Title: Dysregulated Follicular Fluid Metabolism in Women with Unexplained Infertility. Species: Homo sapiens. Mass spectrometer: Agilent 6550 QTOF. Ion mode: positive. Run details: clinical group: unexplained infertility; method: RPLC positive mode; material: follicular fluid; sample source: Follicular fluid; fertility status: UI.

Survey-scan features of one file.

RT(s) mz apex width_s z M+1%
88 145.0665 8.3e2 56 - -
88 279.1290 7.8e2 17 - -
88 258.1330 6.9e2 29 - -
88 272.1702 6.2e2 23 - -
88 306.8497 6.0e2 48 - -
88 145.1324 5.3e2 35 - -
91 201.1008 1.2e4 23 1 18
91 104.0702 8.0e3 15 - -
91 110.0600 6.5e3 35 - -
91 229.1166 4.5e3 11 - -
91 132.0438 4.2e3 25 - -
91 229.0958 3.6e3 23 - -
91 171.1481 3.4e3 17 - -
91 180.0867 2.7e3 20 - -
91 149.0589 2.7e3 21 - -
91 117.0564 2.7e3 37 - -
91 170.0589 2.5e3 29 - -
91 131.0493 2.3e3 21 - -
91 146.0910 2.0e3 25 - -
91 200.0928 1.7e3 33 - -
91 226.1078 1.7e3 23 - -
91 141.0643 1.7e3 34 - -
91 210.0494 1.5e3 16 - -
91 292.1645 1.4e3 18 - -
91 212.0965 1.4e3 23 - -
91 188.1272 1.3e3 20 - -
91 142.0643 1.2e3 23 - -
91 147.0436 1.1e3 39 - -
91 244.1272 1.1e3 18 - -
91 204.1215 1.1e3 25 - -
91 242.1008 9.2e2 37 - -
91 176.0674 8.0e2 21 - -
91 301.1384 7.9e2 28 - -
91 225.0853 7.2e2 17 - -
91 165.0644 7.1e2 20 - -
91 230.1363 6.7e2 27 - -
91 215.1366 5.5e2 12 - -
91 252.0855 3.9e2 25 - -
91 398.8008 3.5e2 23 - -
91 325.1373 2.9e2 15 - -
95 123.0548 1.2e4 15 - -
95 146.0591 1.1e4 35 - -
95 118.0648 7.9e3 37 - -
95 136.0613 6.8e3 25 - -
95 203.1383 6.0e3 11 - -
95 105.0330 6.0e3 18 - -
95 298.0952 5.2e3 20 1 17
95 269.0888 5.2e3 18 1 21
95 168.0647 3.0e3 21 - -
95 164.9194 2.6e3 52 - -
95 265.1162 2.3e3 18 - -
95 142.1216 2.3e3 20 - -
95 162.0556 2.0e3 26 - -
95 216.1581 1.8e3 20 - -
95 174.1115 1.7e3 31 - -
95 230.1088 1.5e3 23 - -
95 209.0899 1.4e3 22 - -
95 203.0869 1.2e3 20 - -
95 189.1242 1.1e3 27 - -
95 232.1174 1.0e3 28 - -
95 148.0963 1.0e3 32 - -
95 252.1421 1.0e3 29 - -
95 242.1046 1.0e3 32 - -
95 196.0960 9.3e2 39 - -
95 244.1523 8.8e2 20 - -
95 202.0465 8.0e2 18 - -
95 273.1504 7.8e2 20 - -
95 254.1031 7.5e2 37 - -
95 253.1113 7.2e2 41 - -
95 286.1355 5.7e2 29 - -
95 148.0762 5.3e2 40 - -
95 382.8334 4.3e2 17 - -
95 229.1530 4.2e2 22 - -
95 207.0999 4.1e2 42 - -
95 112.9984 3.7e2 29 - -
95 300.8342 3.5e2 23 - -
95 217.0138 3.3e2 23 - -
100 296.1339 8.4e3 17 1 18
100 235.2004 7.7e3 20 1 13
100 190.0851 5.1e3 25 1 22
100 178.0617 4.8e3 13 - -
100 190.1053 2.9e3 20 - -
100 180.0643 2.3e3 26 - -
100 142.0860 2.1e3 20 - -
100 192.1214 1.6e3 17 - -
100 158.1161 1.6e3 48 - -
100 192.0651 1.5e3 20 - -
100 116.0525 1.4e3 13 - -
100 160.1316 1.4e3 26 - -
100 195.0707 8.2e2 17 - -
100 307.1146 7.5e2 20 - -
100 155.1062 7.2e2 39 - -
100 202.0471 7.0e2 49 - -
100 222.0771 6.7e2 23 - -
100 256.1198 6.2e2 33 - -
100 219.1314 5.9e2 15 - -
100 285.1406 5.3e2 20 - -
100 137.0230 4.7e2 39 - -
100 199.0550 4.4e2 26 - -
100 212.0685 4.2e2 29 - -
100 226.8894 3.8e2 53 - -
100 184.1308 3.7e2 16 - -
100 219.0263 3.0e2 23 - -
100 420.7823 2.7e2 20 - -
103 102.0910 4.9e3 16 - -
103 152.0696 4.6e3 52 - -
103 155.0803 3.7e3 16 - -
103 157.0464 3.5e3 16 - -
103 135.0457 3.1e3 41 - -
103 289.0882 2.9e3 20 - -
103 103.0384 2.5e3 16 - -
103 122.0588 2.5e3 41 - -
103 213.1190 2.0e3 17 - -
103 271.1153 1.5e3 18 - -
103 168.1010 1.2e3 16 - -
103 126.0542 1.1e3 30 - -
103 225.1091 1.1e3 14 - -
103 243.1203 1.0e3 21 - -
103 246.1334 9.0e2 25 - -
103 352.2305 7.4e2 19 - -
103 275.1047 5.8e2 18 - -
103 270.1344 4.9e2 26 - -
103 146.9939 4.6e2 33 - -
103 239.1446 4.3e2 25 - -
103 288.1456 3.6e2 23 - -
103 281.1043 3.5e2 27 - -
106 231.0824 1.3e4 25 1 11
106 160.0360 5.1e3 16 1 11
106 183.1111 4.0e3 14 - -
106 266.1584 3.0e3 10 - -
106 185.1144 2.0e3 21 - -
106 176.1268 2.0e3 25 - -
106 223.1047 1.8e3 19 - -
106 108.0672 1.4e3 25 - -
106 178.0838 1.2e3 30 - -
106 210.0755 1.1e3 43 - -
106 100.1120 8.9e2 18 - -
106 174.0544 8.6e2 29 - -
106 113.0234 8.0e2 131 - -
106 215.0900 8.0e2 16 - -
106 245.1445 6.0e2 18 - -
106 222.1100 5.9e2 18 - -
106 272.1186 5.5e2 23 - -
106 234.1331 5.4e2 21 - -
106 306.1891 3.8e2 14 - -
108 182.0781 3.7e3 25 - -
108 200.1271 2.4e3 21 - -
108 157.0965 1.9e3 31 - -
108 329.1557 1.7e3 19 1 20
108 184.0974 1.3e3 62 - -
108 185.0299 1.3e3 16 - -
108 172.0735 1.3e3 25 - -
108 321.1294 1.0e3 18 - -
108 125.0230 8.8e2 10 - -
108 202.1418 7.9e2 33 - -
108 110.0963 6.0e2 29 - -
108 345.1287 5.7e2 19 - -
108 289.2470 5.2e2 13 - -
108 299.1472 5.1e2 31 - -
108 290.1595 4.7e2 16 - -
108 274.8193 2.7e2 23 - -
111 156.1375 7.5e3 15 1 13
111 172.0390 7.2e3 12 - -
111 198.1223 6.6e3 10 - -
111 154.1331 3.9e3 10 - -
111 199.1064 2.6e3 27 - -
111 125.0697 2.3e3 33 - -
111 218.1526 2.2e3 13 - -
111 137.0674 2.2e3 74 - -
111 241.1522 1.6e3 13 - -
111 212.1630 1.4e3 18 - -
111 119.0483 1.2e3 16 - -
111 233.0974 1.2e3 19 - -
111 263.0735 1.1e3 16 - -
111 136.9938 1.0e3 13 - -
111 348.1426 8.2e2 19 - -
111 126.0916 7.6e2 39 - -
111 195.0354 5.6e2 45 - -
113 208.1531 9.3e3 29 1 13
113 235.1177 7.2e3 12 - -
116 147.0446 1.3e3 52 - -
116 171.1103 1.2e3 44 - -
116 196.0627 1.0e3 21 - -
118 140.0686 4.2e3 10 - -
118 235.1641 3.9e3 11 - -
118 257.1473 6.9e2 33 - -
118 178.0375 5.6e2 13 - -
121 293.0830 1.7e3 18 - -
121 218.1739 1.5e3 15 - -
124 129.1015 9.6e3 13 - -
124 280.0907 2.2e3 11 - -
124 184.0723 1.9e3 13 - -
124 112.0988 1.3e3 10 - -
124 145.1003 8.7e2 34 - -
124 336.0858 7.9e2 12 - -
124 185.1637 7.2e2 18 - -
124 249.0554 3.8e2 25 - -
126 258.1689 1.0e4 22 1 17
126 148.1132 1.1e3 12 - -
129 138.0904 7.9e3 20 - -
